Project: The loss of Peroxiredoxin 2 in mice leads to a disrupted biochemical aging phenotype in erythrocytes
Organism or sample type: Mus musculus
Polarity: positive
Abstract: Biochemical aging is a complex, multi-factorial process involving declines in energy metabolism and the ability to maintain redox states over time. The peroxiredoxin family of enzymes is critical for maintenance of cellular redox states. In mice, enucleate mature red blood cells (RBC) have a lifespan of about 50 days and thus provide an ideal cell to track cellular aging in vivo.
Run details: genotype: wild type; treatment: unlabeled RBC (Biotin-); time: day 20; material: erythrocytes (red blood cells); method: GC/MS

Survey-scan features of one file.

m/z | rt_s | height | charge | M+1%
124.4 | 575 | 6.4e4 | - | -
102.6 | 575 | 6.3e4 | - | -
205.4 | 576 | 7.4e4 | - | -
191.2 | 579 | 9.6e4 | - | -
209.1 | 580 | 6.9e4 | - | -
206.4 | 582 | 8.2e4 | - | -
269.6 | 583 | 2.4e5 | - | -
115.4 | 583 | 1.6e5 | - | -
187.3 | 583 | 7.5e4 | - | -
201.2 | 583 | 2.9e5 | - | -
71.3 | 583 | 2.6e5 | - | -
54.2 | 583 | 1.8e5 | - | -
243.2 | 583 | 1.7e5 | - | -
68.2 | 583 | 1.4e5 | - | -
268.4 | 583 | 1.4e5 | - | -
99.2 | 583 | 1.4e5 | - | -
58.1 | 583 | 1.3e5 | - | -
134.1 | 583 | 1.1e5 | - | -
171.2 | 583 | 1.1e5 | 1 | 19
159.2 | 583 | 1.1e5 | 1 | 17
89.1 | 583 | 1.0e5 | - | -
286.3 | 583 | 9.8e4 | 1 | 26
144.0 | 583 | 9.8e4 | - | -
202.2 | 583 | 7.4e4 | - | -
113.6 | 583 | 7.2e4 | - | -
127.4 | 583 | 7.1e4 | - | -
92.2 | 583 | 6.4e4 | - | -
91.1 | 583 | 6.3e4 | - | -
227.3 | 584 | 2.7e5 | 1 | 23
83.1 | 584 | 2.5e5 | - | -
98.1 | 584 | 2.3e5 | - | -
81.2 | 584 | 2.1e5 | - | -
142.9 | 584 | 2.0e5 | - | -
268.9 | 584 | 1.9e5 | - | -
95.1 | 584 | 1.9e5 | - | -
114.9 | 584 | 1.7e5 | - | -
59.0 | 584 | 1.7e5 | - | -
70.0 | 584 | 1.5e5 | - | -
105.1 | 584 | 1.4e5 | - | -
185.3 | 584 | 1.3e5 | - | -
53.2 | 584 | 1.2e5 | - | -
111.2 | 584 | 1.1e5 | - | -
96.1 | 584 | 1.0e5 | - | -
85.1 | 584 | 9.3e4 | - | -
88.1 | 584 | 9.1e4 | - | -
113.1 | 584 | 8.4e4 | - | -
84.0 | 584 | 8.3e4 | - | -
86.2 | 584 | 8.2e4 | - | -
60.0 | 584 | 8.1e4 | - | -
112.1 | 584 | 7.5e4 | - | -
266.9 | 584 | 7.4e4 | - | -
67.8 | 584 | 7.3e4 | - | -
199.3 | 584 | 7.3e4 | - | -
101.1 | 584 | 6.8e4 | - | -
109.1 | 584 | 6.5e4 | - | -
173.3 | 584 | 6.5e4 | - | -
84.2 | 584 | 1.3e5 | - | -
257.2 | 584 | 7.3e4 | - | -
266.5 | 584 | 6.8e4 | - | -
92.9 | 584 | 6.4e4 | - | -
205.4 | 584 | 8.9e4 | - | -
209.1 | 585 | 7.6e4 | - | -
225.6 | 585 | 6.6e4 | - | -
315.1 | 585 | 2.3e5 | 1 | 22
211.1 | 585 | 2.0e5 | 1 | 22
149.1 | 585 | 1.5e5 | - | -
218.5 | 585 | 1.1e5 | - | -
341.2 | 585 | 1.0e5 | 1 | 38
445.1 | 585 | 9.2e4 | - | -
314.2 | 585 | 8.9e4 | - | -
370.0 | 585 | 7.8e4 | - | -
241.0 | 585 | 7.6e4 | - | -
387.4 | 585 | 6.4e4 | - | -
370.5 | 585 | 6.4e4 | - | -
388.2 | 585 | 6.4e4 | - | -
103.0 | 585 | 1.9e5 | - | -
101.1 | 585 | 1.8e5 | 1 | 14
218.2 | 585 | 1.4e5 | - | -
298.2 | 585 | 1.2e5 | - | -
148.1 | 585 | 1.1e5 | - | -
191.1 | 585 | 9.6e4 | - | -
297.5 | 585 | 8.5e4 | - | -
256.3 | 585 | 7.6e4 | - | -
285.1 | 585 | 6.7e4 | - | -
269.0 | 585 | 6.5e4 | - | -
205.0 | 586 | 6.5e4 | - | -
253.1 | 587 | 7.2e4 | - | -
205.8 | 587 | 8.4e4 | - | -
267.1 | 589 | 8.7e4 | - | -
341.1 | 589 | 7.8e4 | - | -
148.0 | 589 | 6.8e4 | - | -
221.2 | 589 | 8.0e4 | 1 | 21
149.2 | 590 | 1.1e5 | - | -
206.2 | 590 | 8.7e4 | - | -
252.1 | 590 | 9.5e4 | - | -
119.1 | 590 | 9.1e4 | - | -
99.3 | 590 | 6.2e4 | - | -
269.2 | 590 | 1.8e5 | 1 | 28
154.2 | 590 | 1.3e5 | - | -
281.0 | 590 | 1.0e5 | - | -
195.1 | 590 | 8.8e4 | - | -
209.1 | 590 | 8.5e4 | - | -
346.1 | 590 | 7.2e4 | - | -
177.2 | 590 | 6.5e4 | - | -
91.1 | 591 | 8.0e4 | - | -
227.2 | 591 | 7.1e4 | - | -
301.2 | 591 | 7.1e4 | - | -
347.3 | 591 | 6.8e4 | 1 | 26
229.4 | 591 | 6.3e4 | - | -
245.3 | 591 | 2.8e5 | 1 | 18
148.8 | 591 | 1.4e5 | - | -
126.2 | 591 | 1.3e5 | - | -
128.1 | 591 | 1.3e5 | - | -
77.1 | 591 | 1.3e5 | - | -
203.2 | 591 | 1.3e5 | - | -
114.0 | 591 | 8.5e4 | - | -
146.0 | 591 | 7.2e4 | - | -
59.0 | 591 | 6.6e4 | - | -
148.2 | 591 | 1.5e5 | - | -
131.1 | 591 | 1.2e5 | - | -
129.1 | 591 | 1.2e5 | - | -
142.1 | 591 | 9.1e4 | - | -
58.7 | 591 | 8.6e4 | - | -
116.2 | 591 | 8.3e4 | - | -
217.1 | 591 | 7.3e4 | - | -
139.1 | 591 | 7.3e4 | - | -
218.1 | 591 | 7.1e4 | - | -
100.1 | 591 | 6.6e4 | - | -
127.3 | 591 | 6.4e4 | - | -
145.4 | 591 | 6.1e4 | - | -
299.1 | 591 | 2.5e5 | - | -
72.1 | 591 | 2.4e5 | - | -
133.1 | 591 | 1.1e5 | - | -
443.2 | 591 | 1.0e5 | 1 | 36
315.2 | 592 | 2.7e5 | 1 | 36
387.2 | 592 | 9.1e4 | - | -
369.2 | 592 | 8.3e4 | 1 | 25
206.1 | 592 | 1.2e5 | - | -
76.9 | 592 | 7.4e4 | - | -
132.8 | 592 | 8.5e4 | - | -
300.1 | 593 | 1.1e5 | - | -
209.2 | 593 | 8.7e4 | - | -
314.7 | 593 | 6.3e4 | - | -
298.8 | 594 | 6.5e4 | - | -
206.2 | 595 | 8.0e4 | - | -
96.0 | 595 | 7.4e4 | - | -
206.7 | 595 | 1.7e5 | - | -
221.2 | 595 | 7.8e4 | - | -
149.2 | 595 | 7.4e4 | - | -
281.1 | 595 | 1.3e5 | - | -
69.1 | 595 | 8.8e4 | - | -
72.1 | 595 | 6.5e4 | - | -
66.1 | 597 | 6.5e4 | - | -
237.3 | 599 | 7.3e4 | - | -
69.0 | 599 | 6.2e4 | - | -
281.1 | 601 | 1.1e5 | - | -
96.1 | 601 | 8.8e4 | - | -
206.2 | 602 | 9.7e4 | - | -
66.0 | 602 | 6.7e4 | - | -
388.3 | 602 | 1.9e5 | 1 | 23
460.3 | 602 | 1.1e5 | 1 | 30
86.2 | 602 | 9.7e4 | - | -
389.0 | 602 | 7.7e4 | - | -
341.0 | 602 | 7.7e4 | - | -
169.0 | 602 | 7.7e4 | - | -
190.3 | 602 | 7.7e4 | - | -
224.2 | 602 | 2.9e5 | - | -
210.1 | 602 | 2.8e5 | - | -
203.1 | 602 | 1.9e5 | - | -
191.1 | 602 | 1.8e5 | - | -
89.2 | 602 | 1.7e5 | - | -
298.1 | 602 | 1.7e5 | - | -
70.3 | 602 | 1.5e5 | - | -
196.1 | 602 | 1.5e5 | 1 | 21
77.1 | 602 | 1.4e5 | - | -
116.1 | 602 | 1.4e5 | - | -
238.1 | 602 | 1.4e5 | - | -
163.1 | 602 | 1.4e5 | - | -
143.0 | 602 | 1.2e5 | - | -
209.1 | 602 | 1.2e5 | - | -
459.3 | 602 | 1.2e5 | - | -
99.1 | 602 | 1.2e5 | - | -
222.1 | 602 | 1.1e5 | - | -
90.2 | 602 | 1.1e5 | - | -
143.3 | 602 | 1.1e5 | - | -
61.1 | 602 | 1.1e5 | - | -
194.1 | 602 | 1.1e5 | - | -
55.0 | 602 | 1.1e5 | - | -
160.2 | 602 | 1.1e5 | - | -
205.5 | 602 | 1.0e5 | - | -
134.1 | 602 | 1.0e5 | - | -
195.0 | 602 | 9.6e4 | - | -
192.2 | 602 | 9.0e4 | - | -
135.0 | 602 | 8.9e4 | - | -
176.1 | 602 | 8.1e4 | - | -
253.0 | 602 | 7.8e4 | - | -
329.0 | 602 | 7.2e4 | - | -
87.1 | 602 | 7.1e4 | - | -
204.0 | 602 | 7.0e4 | - | -
254.2 | 602 | 6.3e4 | 1 | 26
